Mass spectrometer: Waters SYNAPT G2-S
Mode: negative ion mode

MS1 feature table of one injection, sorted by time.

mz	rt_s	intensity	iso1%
333.131	490	7.4e2	-
538.319	490	7.4e2	-
383.122	490	6.5e2	-
515.264	490	5.2e2	-
555.328	490	4.7e2	-
519.328	490	4.3e2	-
251.047	490	4.3e2	-
463.222	491	3.0e3	-
677.212	491	2.9e3	-
609.299	491	1.5e3	-
613.332	491	1.5e3	22
535.221	491	1.5e3	-
902.506	491	5.9e2	61
267.079	491	5.4e2	-
622.333	491	4.5e2	-
221.155	491	4.4e2	-
603.209	492	1.2e3	-
281.621	492	1.1e3	-
400.215	492	1.0e3	-
271.137	492	7.1e2	-
528.267	492	4.8e2	-
531.288	493	1.6e3	-
361.166	493	8.4e2	-
405.105	493	5.2e2	-
485.326	493	5.0e2	-
539.297	494	3.7e3	44
277.141	494	3.4e3	-
338.121	494	2.8e3	-
337.118	494	2.1e3	-
365.158	494	2.0e3	-
545.262	494	1.5e3	-
562.277	494	5.8e2	-
351.074	494	5.6e2	-
555.292	496	2.6e3	-
351.180	496	1.7e3	24
562.279	496	1.3e3	-
489.175	496	9.6e2	-
360.148	496	9.3e2	34
950.569	496	8.6e2	-
497.296	496	5.6e2	-
498.259	496	4.1e2	-
279.613	497	2.2e3	-
255.160	497	1.4e3	-
483.307	497	8.8e2	-
546.278	497	8.4e2	-
686.326	497	5.0e2	-
933.595	498	3.5e3	47
496.281	498	3.3e3	26
703.423	498	2.8e3	-
495.259	498	2.4e3	-
982.572	498	2.3e3	-
511.228	498	2.3e3	-
347.289	498	2.0e3	-
541.261	498	2.0e3	22
619.207	498	1.7e3	39
659.341	498	1.3e3	-
469.294	498	1.1e3	-
433.286	498	1.0e3	-
609.248	498	9.8e2	-
557.263	498	8.1e2	-
677.235	498	6.2e2	-
311.169	498	4.5e2	-
543.252	499	3.7e3	28
683.251	499	2.9e3	28
584.280	499	2.1e3	29
611.240	499	1.7e3	-
751.238	499	1.2e3	-
611.317	499	1.2e3	-
183.139	499	8.4e2	-
389.269	499	6.6e2	-
709.175	499	5.6e2	-
599.232	499	4.6e2	-
318.131	500	4.7e2	-
261.114	501	4.1e3	-
586.297	501	4.1e3	32
473.179	501	2.1e3	25
365.196	501	1.9e3	23
613.332	501	1.9e3	44
468.702	501	1.4e3	-
559.279	501	1.4e3	-
641.236	501	1.3e3	-
280.115	501	9.7e2	-
736.488	501	5.9e2	-
514.775	501	5.9e2	-
661.356	502	3.0e3	-
321.209	502	1.4e3	-
485.287	502	1.3e3	-
480.277	502	1.1e3	-
249.152	502	4.4e2	-
950.578	503	4.5e3	-
455.266	503	4.4e3	-
525.268	503	3.5e3	-
603.213	503	2.5e3	-
487.341	503	1.8e3	-
479.269	503	1.8e3	-
149.060	503	1.2e3	-
483.274	503	1.1e3	-
462.289	503	1.0e3	-
509.255	503	6.8e2	-
295.136	503	5.4e2	-
498.284	503	5.4e2	-
450.229	503	5.0e2	-
1049.534	503	4.9e2	90
437.288	504	2.1e3	-
508.338	504	1.8e3	-
317.129	504	1.5e3	-
527.264	504	1.3e3	-
449.326	504	1.3e3	32
291.162	504	1.2e3	-
354.173	504	7.1e2	-
473.280	504	6.7e2	-
357.144	504	6.4e2	-
471.309	505	4.4e3	27
339.074	505	1.7e3	-
645.326	505	1.6e3	43
528.107	505	1.6e3	-
447.237	505	1.3e3	-
445.184	505	1.3e3	-
540.298	505	5.0e2	-
319.117	505	4.7e2	-
251.131	507	3.3e3	15
685.255	507	7.0e2	-
469.293	507	7.0e2	-
476.274	507	6.1e2	-
193.087	507	5.4e2	-
829.480	507	4.7e2	-
856.519	507	4.7e2	-
596.319	507	4.3e2	-
261.114	508	3.1e3	-
313.156	508	2.4e3	18
248.960	508	1.5e3	-
448.214	508	8.0e2	-
263.131	508	7.9e2	-
112.986	509	2.4e3	-
329.151	509	1.5e3	21
583.289	509	9.1e2	-
461.290	509	8.0e2	-
443.277	509	7.8e2	-
600.232	509	6.9e2	-
630.336	509	6.7e2	-
521.285	510	2.0e3	33
506.291	510	1.9e3	26
635.279	510	1.4e3	-
584.284	510	1.2e3	46
639.221	510	7.7e2	-
657.254	510	6.5e2	-
521.785	510	4.8e2	-
396.970	511	2.1e3	-
531.293	511	2.0e3	25
418.972	511	1.4e3	-
289.619	511	1.0e3	-
242.943	511	6.8e2	-
552.308	511	5.3e2	-
330.980	511	5.0e2	-
367.174	511	4.9e2	-
469.703	511	4.6e2	-
287.611	511	4.4e2	-
455.315	512	3.8e3	31
497.290	512	1.6e3	-
593.268	512	1.4e3	38
317.175	512	1.3e3	-
200.881	512	5.9e2	-
772.267	512	5.8e2	-
904.557	512	5.4e2	58
452.920	512	4.1e2	-
553.312	513	1.5e3	-
389.268	513	1.5e3	-
221.154	513	1.3e3	-
361.163	513	1.2e3	-
498.291	513	1.0e3	-
261.978	513	9.0e2	-
951.570	513	8.8e2	-
521.274	513	8.4e2	-
762.489	513	6.4e2	-
291.164	513	5.8e2	-
410.858	513	4.6e2	-
520.907	513	4.2e2	-
485.325	514	2.7e3	-
623.340	514	1.4e3	27
315.117	514	1.3e3	-
339.074	514	1.2e3	-
662.329	514	6.0e2	-
281.138	515	3.9e3	-
633.360	515	1.7e3	36
455.277	515	1.1e3	-
402.231	515	1.1e3	-
269.175	515	1.1e3	-
542.284	515	9.0e2	-
668.307	515	7.0e2	-
656.364	515	6.2e2	-
509.343	515	6.2e2	-
316.121	515	4.9e2	-
595.317	515	4.8e2	52
625.349	515	4.4e2	-
343.155	515	4.3e2	-
213.149	515	4.0e2	-
341.150	516	4.0e3	-
249.112	516	2.0e3	-
391.283	516	1.5e3	-
283.138	516	1.2e3	-
459.271	516	7.5e2	-
647.341	516	7.0e2	-
554.381	516	6.0e2	-
948.560	516	4.6e2	-
583.377	516	4.6e2	-
539.297	518	3.8e3	-
418.176	518	2.3e3	-
274.885	518	1.8e3	15
445.186	518	1.7e3	-
281.622	518	1.2e3	-
311.222	518	1.1e3	-
342.872	518	9.9e2	-
268.868	518	6.6e2	-
437.264	518	4.3e2	-
522.323	519	7.0e2	-
525.300	519	5.4e2	-
384.934	519	4.6e2	-
335.185	519	4.6e2	-
569.271	520	2.7e3	29
487.341	520	2.6e3	-
469.203	520	1.1e3	-
389.195	520	8.7e2	-
469.295	520	8.2e2	-
555.326	520	8.1e2	-
568.359	520	5.6e2	-
860.410	520	5.5e2	-
375.181	520	4.4e2	-
517.315	521	4.0e3	-
463.299	521	2.8e3	-
289.120	521	2.0e3	-
454.262	521	9.3e2	-
531.287	521	7.9e2	-
568.265	521	6.1e2	-
309.169	521	6.1e2	-
527.285	521	5.4e2	-
535.287	521	4.8e2	88
478.846	521	4.2e2	-
387.285	522	3.3e3	-
149.061	522	1.8e3	-
420.248	522	1.6e3	-
475.196	522	1.1e3	-
421.294	522	5.2e2	-
735.290	522	4.7e2	-
896.461	522	4.2e2	-
375.144	522	4.1e2	-
553.312	523	2.7e3	49
445.294	523	2.5e3	33
564.232	523	2.3e3	-
307.157	523	2.2e3	23
529.256	523	6.1e2	-
317.631	523	5.3e2	-
543.284	523	4.8e2	-
731.265	523	4.1e2	-
485.289	524	1.6e3	39
403.247	524	1.4e3	-
391.210	524	1.3e3	-
600.225	524	9.5e2	-
455.220	524	8.5e2	-
570.303	524	6.0e2	-
334.205	524	5.8e2	-
281.175	524	5.7e2	-
625.241	524	4.7e2	-
903.517	524	4.7e2	-
584.281	525	3.2e3	29
663.272	525	1.3e3	27
639.222	525	1.3e3	41
711.273	525	1.1e3	42
599.228	525	1.1e3	-
557.264	525	1.0e3	-
635.279	525	9.5e2	-
771.225	525	5.4e2	-
703.236	525	5.1e2	-
959.219	525	5.1e2	-
476.304	525	5.0e2	45
735.204	525	4.4e2	-
695.209	525	4.1e2	-
335.222	526	4.0e3	-
823.247	526	3.0e3	38
295.158	526	2.8e3	17
303.232	526	1.4e3	-
494.291	526	1.1e3	31
315.048	526	9.4e2	-
447.310	526	8.4e2	-
620.640	526	7.8e2	-
429.190	526	7.6e2	-
241.011	526	6.9e2	-
620.333	526	6.8e2	-
403.209	526	6.3e2	-
757.208	526	5.9e2	-
895.177	526	5.7e2	-
624.201	526	5.6e2	53
783.203	526	5.1e2	-
363.180	527	4.1e3	-
755.259	527	3.9e3	32
827.189	527	2.7e3	33
384.220	527	2.3e3	-
891.234	527	1.7e3	-
677.244	527	1.4e3	46
243.196	527	1.4e3	-
540.273	527	7.2e2	-
628.326	527	6.7e2	-
333.208	527	6.0e2	-
1025.473	527	5.8e2	-
152.996	527	5.7e2	-
899.118	527	5.4e2	52
749.244	527	5.3e2	-
717.215	527	4.9e2	-
620.470	527	4.7e2	-
813.215	527	4.4e2	-
627.826	527	4.3e2	-
635.437	527	4.2e2	-
305.178	529	1.1e3	-
522.354	529	1.0e3	-
619.247	529	9.8e2	-
553.280	529	7.9e2	-
620.349	529	7.4e2	-
777.242	529	5.2e2	-
839.216	529	4.2e2	-
517.315	530	3.1e3	-
473.325	530	2.1e3	-
405.064	530	2.1e3	23
907.422	530	1.7e3	57
730.317	530	1.5e3	-
365.071	530	1.0e3	-
706.320	530	8.8e2	-
540.328	530	8.0e2	-
544.256	530	7.6e2	-
669.253	530	7.1e2	-
449.326	530	6.5e2	-
583.382	530	4.8e2	-
745.229	530	4.7e2	-
631.346	531	3.9e3	-
333.134	531	3.5e3	20
650.364	531	1.8e3	39
485.289	531	1.6e3	-
514.776	531	7.4e2	60
590.343	531	5.9e2	-
96.960	531	4.5e2	-
282.120	531	4.4e2	-
498.287	531	4.4e2	-
533.268	532	6.2e2	-
528.313	532	4.6e2	-
291.163	532	4.1e2	-
453.209	533	3.6e3	-
647.377	533	2.3e3	51
471.346	533	1.3e3	-
315.118	533	1.1e3	-
289.619	533	9.0e2	-
329.134	533	8.3e2	-
715.363	533	8.2e2	42
686.328	533	7.9e2	50
350.124	533	6.2e2	-
663.280	533	5.9e2	-
582.278	533	5.6e2	-
1049.537	533	5.2e2	-
483.309	534	3.4e3	-
609.422	534	8.2e2	-
470.298	534	5.6e2	-
261.978	534	5.3e2	-
446.966	535	1.2e3	-
562.313	535	8.2e2	-
992.540	535	5.7e2	-
529.310	535	5.3e2	-
520.281	536	4.1e3	50
431.183	536	2.6e3	-
241.181	536	9.1e2	-
468.967	536	7.0e2	-
387.192	536	5.0e2	-
277.144	537	3.5e3	19
339.184	537	2.4e3	19
99.926	537	2.3e3	-
501.320	537	2.2e3	-
582.375	537	1.8e3	33
699.334	537	1.8e3	-
335.222	537	1.7e3	-
233.154	537	1.5e3	-
503.279	537	1.4e3	-
430.204	537	1.4e3	23
526.296	537	1.1e3	-
397.221	537	1.0e3	-
902.512	537	9.0e2	57
600.201	537	6.7e2	-
149.061	537	6.4e2	-
287.222	537	5.9e2	-
423.194	537	4.8e2	-
361.165	537	4.6e2	-
373.202	537	4.2e2	-
349.201	537	4.1e2	-
283.191	538	3.2e3	-
307.194	538	2.9e3	15
459.201	538	2.8e3	-
383.209	538	2.7e3	-
263.168	538	2.6e3	17
381.227	538	2.5e3	-
291.199	538	2.5e3	22
365.139	538	2.5e3	16
206.898	538	2.2e3	-
433.214	538	1.9e3	-
421.225	538	1.9e3	-
183.012	538	1.7e3	-
